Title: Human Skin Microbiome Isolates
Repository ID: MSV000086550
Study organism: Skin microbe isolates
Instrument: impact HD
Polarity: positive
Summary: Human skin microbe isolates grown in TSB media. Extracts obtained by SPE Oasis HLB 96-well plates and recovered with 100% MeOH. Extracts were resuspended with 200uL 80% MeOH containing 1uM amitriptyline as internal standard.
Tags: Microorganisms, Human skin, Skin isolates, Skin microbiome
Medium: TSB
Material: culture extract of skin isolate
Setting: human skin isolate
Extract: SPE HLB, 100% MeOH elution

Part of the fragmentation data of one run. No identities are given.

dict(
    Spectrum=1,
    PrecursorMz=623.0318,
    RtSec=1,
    peaks={289.9298: 8, 331.9435: 14, 351.9507: 9, 393.9636: 25, 413.9705: 17, 415.9662: 15, 455.9829: 22, 457.9784: 6, 475.9897: 26, 477.9850: 40, 540.0042: 100, 541.0059: 10, 558.0158: 34, 623.0314: 83}
)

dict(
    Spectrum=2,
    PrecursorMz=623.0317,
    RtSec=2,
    peaks={289.9307: 7, 331.9434: 13, 351.9513: 10, 393.9628: 26, 413.9702: 18, 415.9656: 14, 455.9817: 25, 457.9785: 7, 475.9894: 25, 477.9850: 42, 540.0034: 100, 541.0060: 9, 558.0145: 35, 623.0311: 85}
)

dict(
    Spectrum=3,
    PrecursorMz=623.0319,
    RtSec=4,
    peaks={289.9301: 7, 331.9434: 14, 351.9508: 11, 393.9630: 26, 413.9702: 15, 415.9658: 14, 455.9822: 22, 457.9786: 6, 475.9895: 24, 477.9850: 39, 540.0035: 100, 541.0058: 9, 558.0140: 33, 623.0317: 77}
)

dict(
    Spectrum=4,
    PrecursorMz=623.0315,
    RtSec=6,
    peaks={289.9306: 7, 331.9431: 13, 351.9509: 9, 393.9634: 25, 413.9701: 16, 415.9669: 14, 455.9821: 21, 457.9783: 7, 475.9893: 25, 477.9850: 39, 540.0038: 100, 541.0065: 10, 558.0149: 34, 623.0316: 85}
)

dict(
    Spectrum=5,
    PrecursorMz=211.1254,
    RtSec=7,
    peaks={70.0294: 58, 72.0087: 14, 86.0630: 13, 98.0284: 36, 114.0617: 29, 122.9958: 16, 127.0593: 10, 134.9964: 11, 138.1017: 82, 153.0417: 18, 154.0487: 100, 155.1308: 15, 183.1277: 40, 211.1247: 72}
)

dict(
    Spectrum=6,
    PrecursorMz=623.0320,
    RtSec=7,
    peaks={289.9307: 8, 331.9435: 14, 351.9501: 9, 393.9637: 25, 413.9702: 15, 415.9663: 14, 455.9823: 21, 457.9779: 6, 475.9896: 24, 477.9849: 38, 540.0038: 100, 541.0060: 9, 558.0145: 32, 623.0319: 79}
)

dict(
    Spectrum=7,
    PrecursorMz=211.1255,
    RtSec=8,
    peaks={70.0294: 73, 86.0635: 21, 98.0289: 60, 110.0312: 11, 114.0622: 41, 122.9953: 28, 127.0606: 11, 134.9977: 13, 138.1018: 94, 154.0497: 95, 155.1297: 20, 183.1273: 22, 194.1019: 13, 211.1247: 100}
)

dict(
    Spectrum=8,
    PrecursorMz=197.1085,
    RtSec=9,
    peaks={70.0304: 43, 72.0458: 16, 72.9026: 13, 98.0286: 38, 98.9442: 31, 100.0465: 14, 116.9566: 14, 124.0838: 46, 124.9907: 17, 132.9312: 29, 153.0417: 18, 154.0493: 100, 169.1104: 29, 197.1083: 36}
)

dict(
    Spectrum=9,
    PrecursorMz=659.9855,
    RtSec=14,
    peaks={104.9625: 14, 172.9583: 11, 177.0388: 14, 186.9745: 13, 191.0561: 100, 200.0215: 10, 207.0305: 24, 219.0642: 20, 230.9202: 12, 240.9510: 12, 244.9397: 9, 254.9666: 12, 657.3647: 19, 658.3050: 10}
)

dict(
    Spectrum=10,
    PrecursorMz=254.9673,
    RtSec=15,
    peaks={70.0295: 4, 98.0289: 13, 122.0684: 4, 125.0433: 24, 126.0465: 2, 154.0493: 3, 166.1108: 3, 167.0950: 39, 168.0980: 6, 194.1086: 10, 195.0926: 100, 196.0958: 17, 197.1057: 2}
)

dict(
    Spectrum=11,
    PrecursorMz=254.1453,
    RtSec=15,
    peaks={70.0296: 4, 98.0290: 13, 122.0688: 3, 125.0435: 24, 154.0496: 3, 166.1110: 3, 167.0950: 40, 168.0979: 2, 194.1084: 10, 195.0926: 100, 196.0959: 7, 254.1453: 8}
)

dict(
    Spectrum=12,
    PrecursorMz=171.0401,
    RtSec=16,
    peaks={79.0200: 2, 80.0156: 2, 94.0333: 2, 96.0492: 2, 106.0350: 6, 123.0404: 3, 124.0479: 8, 134.0335: 100, 135.0370: 13, 152.0461: 18, 153.0496: 2}
)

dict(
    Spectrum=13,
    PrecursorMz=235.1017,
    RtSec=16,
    peaks={70.0296: 5, 82.0190: 9, 83.0266: 7, 93.0130: 6, 110.0418: 100, 111.0448: 4, 121.0114: 4, 149.0464: 3, 154.0492: 5, 162.0790: 15, 166.0383: 5, 207.1048: 7, 217.0899: 7, 235.1018: 46}
)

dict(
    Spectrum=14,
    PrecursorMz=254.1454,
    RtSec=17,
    peaks={70.0297: 5, 98.0290: 12, 122.0686: 4, 125.0434: 23, 154.0492: 2, 166.1109: 3, 167.0951: 39, 168.0983: 3, 194.1083: 10, 195.0927: 100, 196.0960: 7, 254.1456: 7}
)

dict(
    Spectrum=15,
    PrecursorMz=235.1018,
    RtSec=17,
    peaks={70.0295: 4, 82.0191: 8, 83.0267: 5, 93.0129: 6, 110.0418: 100, 111.0448: 3, 121.0113: 4, 149.0462: 3, 154.0495: 5, 162.0793: 16, 166.0381: 5, 207.1047: 7, 217.0900: 8, 235.1020: 48}
)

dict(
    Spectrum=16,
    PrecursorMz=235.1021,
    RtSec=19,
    peaks={70.0296: 5, 82.0192: 9, 83.0268: 6, 93.0130: 6, 110.0420: 100, 121.0118: 4, 146.0352: 4, 149.0460: 3, 154.0497: 5, 162.0790: 16, 166.0382: 4, 207.1046: 7, 217.0900: 7, 235.1020: 45}
)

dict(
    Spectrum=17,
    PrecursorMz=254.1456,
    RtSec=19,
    peaks={70.0294: 4, 98.0288: 12, 110.0415: 3, 122.0687: 4, 125.0435: 22, 166.1107: 3, 167.0952: 42, 168.0986: 2, 194.1084: 11, 195.0928: 100, 196.0959: 6, 197.1065: 2, 254.1456: 8}
)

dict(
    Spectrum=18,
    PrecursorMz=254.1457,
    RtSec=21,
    peaks={70.0294: 5, 84.0473: 3, 98.0291: 11, 110.0420: 3, 122.0685: 4, 125.0435: 22, 166.1109: 3, 167.0953: 40, 168.0981: 3, 194.1084: 12, 195.0926: 100, 196.0959: 7, 254.1454: 10}
)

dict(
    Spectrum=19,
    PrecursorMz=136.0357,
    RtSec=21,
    peaks={65.0029: 2, 91.0221: 13, 91.9922: 27, 94.0084: 10, 107.0202: 7, 109.0217: 6, 110.0058: 11, 119.0069: 100, 120.0099: 7, 136.0355: 38}
)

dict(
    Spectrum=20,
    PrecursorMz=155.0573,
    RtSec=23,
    peaks={70.0295: 98, 82.0316: 58, 83.0380: 7, 85.0066: 23, 95.0285: 5, 98.0284: 7, 99.0605: 14, 108.0499: 4, 110.0324: 4, 127.0597: 56, 130.0387: 4, 136.0509: 6, 153.0432: 7, 155.0572: 100}
)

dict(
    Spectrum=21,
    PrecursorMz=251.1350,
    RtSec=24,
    peaks={70.0295: 4, 98.0290: 12, 110.0419: 13, 122.0687: 3, 125.0436: 22, 154.0496: 2, 166.1111: 3, 167.0951: 38, 168.0979: 2, 178.1124: 4, 194.1085: 10, 195.0927: 100, 196.0961: 5, 251.1344: 2}
)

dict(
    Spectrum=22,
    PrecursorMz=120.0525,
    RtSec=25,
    peaks={65.0023: 4, 77.0046: 26, 91.0228: 42, 92.0276: 5, 95.0181: 18, 102.0150: 11, 103.0238: 100, 104.0266: 14, 105.0139: 20, 105.0371: 3, 117.0324: 3, 118.0385: 8, 120.0521: 11}
)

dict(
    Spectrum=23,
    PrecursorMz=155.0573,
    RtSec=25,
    peaks={70.0292: 85, 82.0318: 51, 83.0372: 5, 85.0060: 14, 95.0311: 5, 98.0286: 10, 99.0603: 16, 110.0306: 6, 125.0444: 5, 127.0590: 58, 136.0503: 6, 138.0287: 4, 153.0418: 4, 155.0572: 100}
)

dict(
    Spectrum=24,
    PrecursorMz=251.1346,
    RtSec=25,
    peaks={70.0296: 4, 98.0289: 10, 110.0418: 16, 122.0686: 3, 125.0435: 21, 154.0495: 2, 167.0951: 32, 178.1122: 5, 194.1086: 6, 195.0927: 100, 196.0959: 4, 251.1346: 3}
)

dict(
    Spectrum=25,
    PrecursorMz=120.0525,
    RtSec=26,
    peaks={65.0048: 4, 77.0043: 29, 78.0076: 6, 81.0013: 4, 91.0221: 55, 92.0253: 7, 93.0257: 3, 95.0173: 9, 102.0152: 9, 103.0238: 100, 104.0252: 12, 105.0142: 13, 118.0373: 15, 120.0523: 16}
)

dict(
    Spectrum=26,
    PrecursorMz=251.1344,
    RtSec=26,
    peaks={70.0295: 4, 93.0129: 2, 98.0289: 11, 110.0419: 30, 122.0685: 3, 125.0434: 22, 154.0496: 2, 167.0950: 32, 178.1121: 10, 194.1086: 6, 195.0926: 100, 196.0955: 4, 223.1376: 2, 251.1346: 5}
)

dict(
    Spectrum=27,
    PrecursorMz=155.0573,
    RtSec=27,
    peaks={70.0295: 89, 82.0317: 49, 83.0393: 12, 85.0066: 9, 98.0295: 6, 99.0588: 11, 109.0460: 7, 110.0313: 7, 114.0131: 8, 124.0355: 16, 125.0424: 8, 127.0596: 54, 150.9446: 9, 155.0575: 100}
)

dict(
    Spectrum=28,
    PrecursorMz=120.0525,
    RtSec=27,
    peaks={65.0023: 4, 77.0047: 27, 78.0069: 2, 81.0029: 2, 91.0219: 57, 92.0247: 9, 93.0371: 5, 95.0189: 20, 102.0154: 12, 103.0238: 100, 104.0261: 12, 105.0149: 14, 118.0374: 13, 120.0522: 16}
)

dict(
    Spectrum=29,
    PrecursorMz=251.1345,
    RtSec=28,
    peaks={70.0292: 4, 82.0194: 3, 84.0475: 3, 93.0130: 3, 98.0292: 9, 110.0417: 38, 122.0684: 3, 125.0432: 21, 167.0951: 31, 178.1123: 10, 194.1087: 5, 195.0925: 100, 196.0960: 5, 251.1339: 5}
)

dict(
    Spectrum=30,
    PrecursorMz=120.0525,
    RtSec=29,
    peaks={65.0013: 2, 74.9898: 3, 77.0043: 32, 91.0221: 57, 92.0265: 3, 93.0253: 3, 95.0176: 15, 102.0137: 6, 103.0235: 100, 104.0259: 13, 105.0147: 12, 117.0265: 3, 118.0368: 9, 120.0526: 11}
)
